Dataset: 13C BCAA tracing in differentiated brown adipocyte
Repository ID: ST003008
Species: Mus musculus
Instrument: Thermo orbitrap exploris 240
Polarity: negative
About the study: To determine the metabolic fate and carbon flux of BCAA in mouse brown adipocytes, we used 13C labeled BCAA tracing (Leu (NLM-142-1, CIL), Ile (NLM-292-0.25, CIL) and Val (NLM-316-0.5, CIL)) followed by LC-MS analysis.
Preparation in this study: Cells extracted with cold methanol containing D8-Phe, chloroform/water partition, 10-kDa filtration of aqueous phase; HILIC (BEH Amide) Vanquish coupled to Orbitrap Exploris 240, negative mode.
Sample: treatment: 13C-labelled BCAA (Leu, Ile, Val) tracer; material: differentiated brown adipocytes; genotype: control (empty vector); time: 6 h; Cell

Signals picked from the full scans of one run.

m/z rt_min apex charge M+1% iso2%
585.3050 4.69 7.2e4 - - -
167.0488 4.71 9.0e4 - - -
242.0784 4.72 2.8e5 1 11 -
192.9586 4.72 1.0e5 - - -
571.2895 4.73 9.3e4 1 34 -
204.0000 4.73 7.5e4 - - -
243.0623 4.75 3.9e5 1 10 -
190.0722 4.75 1.3e5 - - -
219.9776 4.75 1.1e5 - - -
201.0256 4.76 8.7e5 - - -
306.0584 4.76 1.2e5 - - -
569.2736 4.76 8.5e4 - - -
116.0071 4.78 3.8e5 - - -
299.0065 4.78 1.3e5 - - -
176.9811 4.79 7.8e4 - - -
134.8947 4.80 3.3e5 - - -
136.8917 4.80 1.1e5 - - -
185.0126 4.82 4.0e5 - - -
321.0917 4.82 2.4e5 - - -
114.9363 4.82 1.3e5 - - -
88.0040 4.82 1.2e5 - - -
194.9059 4.83 5.8e5 - - -
305.0564 4.83 2.9e5 - - -
368.0515 4.83 1.7e5 1 13 9
143.9915 4.83 9.4e4 - - -
195.9060 4.83 7.4e4 - - -
99.0064 4.86 1.1e5 - - -
116.9725 4.89 8.5e4 - - -
163.0716 4.95 5.0e5 1 20 29
190.0722 4.95 4.3e5 - - -
209.9491 4.95 3.7e5 - - -
124.9841 4.95 1.5e5 - - -
341.0834 4.95 1.2e5 - - -
526.1657 4.95 7.3e4 1 37 -
147.0452 4.96 8.5e5 1 10 -
155.0018 4.96 7.1e5 - - -
87.0200 4.96 6.4e5 - - -
246.0749 4.96 5.1e5 1 11 -
160.0615 4.96 2.7e5 - - -
322.0611 4.96 2.7e5 1 10 -
306.0836 4.96 1.8e5 1 16 15
351.1321 4.96 1.6e5 - - -
273.0665 4.96 1.5e5 - - -
276.0661 4.96 1.5e5 - - -
147.9466 4.96 1.4e5 - - -
249.0492 4.96 1.4e5 - - -
204.0641 4.96 1.3e5 - - -
260.0595 4.96 1.2e5 - - -
263.0620 4.96 1.1e5 - - -
411.1411 4.96 9.8e4 - - -
262.0488 4.96 8.8e4 - - -
103.0037 4.96 8.3e4 - - -
275.0346 4.96 8.2e4 - - -
427.1187 4.96 7.6e4 - - -
171.1157 4.97 1.0e6 - - -
123.9021 4.97 6.4e5 - - -
114.9364 4.97 3.6e5 - - -
330.1159 4.97 3.3e5 - - -
261.0414 4.97 3.3e5 - - -
285.0859 4.97 3.2e5 1 13 -
324.0510 4.97 2.2e5 - - -
150.0157 4.97 2.1e5 - - -
125.8992 4.97 1.8e5 - - -
288.0605 4.97 1.8e5 - - -
202.0698 4.97 1.7e5 - - -
429.1544 4.97 1.7e5 - - -
390.1434 4.97 1.6e5 - - -
116.9345 4.97 1.6e5 - - -
344.1347 4.97 1.6e5 - - -
336.0623 4.97 1.5e5 - - -
224.0678 4.97 1.4e5 - - -
213.0517 4.97 1.2e5 - - -
222.0304 4.97 1.0e5 - - -
254.1252 4.97 1.0e5 - - -
170.1094 4.97 8.3e4 - - -
256.0941 4.97 8.2e4 - - -
263.0385 4.97 8.2e4 - - -
299.0707 4.97 6.9e4 - - -
283.0785 4.99 8.1e5 1 13 -
294.0404 4.99 2.2e5 - - -
341.0323 4.99 9.7e4 - - -
195.0411 4.99 9.2e4 - - -
322.0533 4.99 7.9e4 - - -
189.0577 4.99 7.7e4 - - -
309.0433 4.99 7.6e4 - - -
257.0437 4.99 7.0e4 - - -
186.0456 5.00 6.3e5 1 10 33
134.8947 5.00 4.3e5 - - -
256.0595 5.00 3.7e5 1 11 53
96.9698 5.00 1.7e5 - - -
92.9280 5.00 1.6e5 - - -
170.0239 5.00 1.5e5 - - -
136.8917 5.00 1.3e5 - - -
94.9251 5.00 1.0e5 - - -
201.0881 5.03 1.0e5 - - -
135.0507 5.04 9.8e4 - - -
218.1105 5.05 9.9e5 - - -
130.0511 5.05 6.1e5 - - -
383.1305 5.05 6.1e5 1 12 -
163.0716 5.05 5.3e5 - - -
294.0970 5.05 4.7e5 - - -
125.9004 5.05 2.4e5 - - -
144.0303 5.05 2.3e5 - - -
86.0247 5.05 1.8e5 - - -
356.1115 5.05 1.8e5 1 28 30
172.9579 5.05 1.4e5 - - -
262.0585 5.05 1.3e5 - - -
321.0513 5.05 1.2e5 - - -
194.0663 5.05 1.1e5 - - -
252.0646 5.05 1.1e5 - - -
212.0906 5.05 9.9e4 - - -
286.0506 5.05 9.8e4 - - -
208.9346 5.05 9.2e4 - - -
176.1000 5.05 9.2e4 - - -
380.1559 5.05 8.1e4 - - -
221.8005 5.05 7.6e4 - - -
279.0836 5.07 6.7e5 1 13 -
197.0430 5.07 6.6e5 1 6 -
179.0561 5.07 5.9e5 1 8 -
282.0846 5.07 5.3e5 1 12 -
285.0941 5.07 4.1e5 1 9 -
278.1193 5.07 3.5e5 1 14 15
146.0459 5.07 3.3e5 - - -
316.1711 5.07 3.1e5 - - -
295.2044 5.07 2.8e5 - - -
116.9286 5.07 2.4e5 - - -
209.9491 5.07 2.4e5 1 17 14
232.0955 5.07 2.2e5 - - -
194.9060 5.07 2.1e5 - - -
371.1900 5.07 2.0e5 - - -
293.1761 5.07 2.0e5 - - -
355.2124 5.07 2.0e5 - - -
161.0455 5.07 1.7e5 - - -
179.0381 5.07 1.7e5 - - -
258.0751 5.07 1.4e5 - - -
283.0295 5.07 1.4e5 - - -
212.8348 5.07 1.3e5 - - -
345.0796 5.07 1.2e5 - - -
221.0850 5.07 1.2e5 - - -
300.1138 5.07 1.2e5 - - -
234.0845 5.07 1.2e5 - - -
222.0983 5.07 1.0e5 - - -
113.0245 5.07 9.8e4 - - -
127.8974 5.07 9.7e4 - - -
134.8648 5.07 9.7e4 - - -
235.9537 5.07 9.3e4 - - -
146.0282 5.07 9.1e4 - - -
227.0674 5.07 8.8e4 - - -
318.0614 5.07 8.3e4 - - -
153.0671 5.07 8.1e4 - - -
170.8332 5.07 7.6e4 - - -
223.7984 5.07 7.5e4 - - -
376.0997 5.08 9.9e4 - - -
254.0747 5.08 8.9e4 - - -
360.1217 5.08 7.5e4 - - -
161.0092 5.10 1.3e5 - - -
330.1157 5.11 8.7e5 1 11 -
303.0966 5.11 2.5e5 - - -
88.0402 5.11 1.5e5 - - -
160.0615 5.12 4.0e5 - - -
305.0939 5.12 7.9e4 - - -
202.0722 5.14 7.1e5 - - -
202.0831 5.14 6.9e5 - - -
398.1666 5.14 6.1e5 1 17 -
435.1983 5.14 3.2e5 1 26 -
376.0923 5.14 3.0e5 1 18 -
202.0866 5.14 2.6e5 - - -
385.0725 5.14 2.4e5 - - -
379.1719 5.14 1.7e5 - - -
281.0879 5.14 1.5e5 - - -
300.0943 5.14 1.5e5 - - -
316.0807 5.14 1.4e5 - - -
281.1071 5.14 1.4e5 - - -
202.0630 5.14 1.4e5 - - -
202.0921 5.14 1.3e5 - - -
306.1307 5.14 1.3e5 - - -
158.9391 5.14 9.1e4 - - -
406.1522 5.14 8.4e4 - - -
281.2488 5.14 8.4e4 - - -
276.0621 5.15 5.3e5 - - -
203.0744 5.15 5.2e5 - - -
444.2036 5.15 3.5e5 - - -
203.0867 5.15 2.3e5 - - -
282.0967 5.15 2.3e5 - - -
475.1700 5.15 1.9e5 - - -
202.0685 5.15 1.8e5 - - -
278.0592 5.15 1.7e5 - - -
535.1822 5.15 1.6e5 - - -
319.0551 5.15 1.5e5 - - -
298.0298 5.15 1.3e5 - - -
694.2723 5.15 1.3e5 - - -
700.2895 5.15 1.3e5 - - -
522.1795 5.15 1.2e5 - - -
544.1739 5.15 1.2e5 - - -
202.0969 5.15 1.2e5 - - -
517.1549 5.15 1.0e5 - - -
316.0716 5.15 8.4e4 - - -
292.0361 5.15 7.4e4 - - -
202.0701 5.17 3.2e5 - - -
458.0956 5.17 1.2e5 - - -
